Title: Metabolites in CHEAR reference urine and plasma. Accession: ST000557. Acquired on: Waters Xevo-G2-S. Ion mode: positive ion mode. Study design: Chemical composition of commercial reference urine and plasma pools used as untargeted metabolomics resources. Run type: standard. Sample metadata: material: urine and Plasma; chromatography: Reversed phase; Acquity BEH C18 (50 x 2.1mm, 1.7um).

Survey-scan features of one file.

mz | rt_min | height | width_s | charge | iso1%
130.007 | 6.75 | 1.0e3 | 63 | - | -
174.951 | 6.75 | 9.6e2 | 12 | - | -
103.953 | 6.77 | 1.3e3 | 8 | - | -
193.925 | 6.80 | 8.1e2 | 18 | - | -
193.932 | 6.82 | 1.0e3 | 14 | - | -
122.547 | 6.84 | 2.2e3 | 23 | - | -
182.958 | 6.84 | 1.5e3 | 21 | - | -
195.996 | 6.86 | 1.0e3 | 4 | - | -
218.973 | 6.88 | 1.6e3 | 14 | - | -
183.988 | 6.89 | 1.1e3 | 9 | - | -
234.943 | 6.94 | 2.8e3 | 8 | - | -
261.129 | 6.94 | 9.0e2 | 26 | - | -
236.942 | 6.98 | 8.1e2 | 9 | - | -
291.900 | 6.99 | 1.3e3 | 13 | - | -
132.003 | 7.03 | 1.8e3 | 38 | - | -
171.149 | 7.04 | 1.4e3 | 18 | - | -
229.140 | 7.06 | 2.0e3 | 24 | 1 | 17
195.993 | 7.06 | 1.5e3 | 18 | - | -
154.991 | 7.06 | 1.0e3 | 9 | - | -
313.877 | 7.06 | 9.7e2 | 8 | - | -
193.923 | 7.10 | 9.4e2 | 5 | - | -
223.986 | 7.11 | 1.3e3 | 11 | - | -
184.989 | 7.13 | 3.2e3 | 6 | - | -
239.933 | 7.13 | 1.3e3 | 14 | - | -
130.164 | 7.15 | 1.1e3 | 8 | - | -
105.953 | 7.15 | 9.3e2 | 89 | - | -
386.832 | 7.17 | 8.3e2 | 7 | - | -
109.025 | 7.18 | 1.9e3 | 6 | - | -
193.929 | 7.18 | 1.8e3 | 7 | - | -
131.540 | 7.20 | 2.0e3 | 4 | - | -
103.956 | 7.20 | 1.7e3 | 69 | - | -
239.935 | 7.20 | 1.3e3 | 17 | - | -
247.945 | 7.20 | 1.1e3 | 5 | - | -
135.987 | 7.22 | 1.0e3 | 6 | - | -
176.953 | 7.22 | 1.0e3 | 13 | - | -
236.948 | 7.24 | 3.0e3 | 19 | - | -
132.036 | 7.24 | 8.9e2 | 13 | - | -
174.953 | 7.25 | 4.3e3 | 46 | - | -
165.993 | 7.25 | 1.6e3 | 11 | - | -
386.840 | 7.25 | 9.2e2 | 4 | - | -
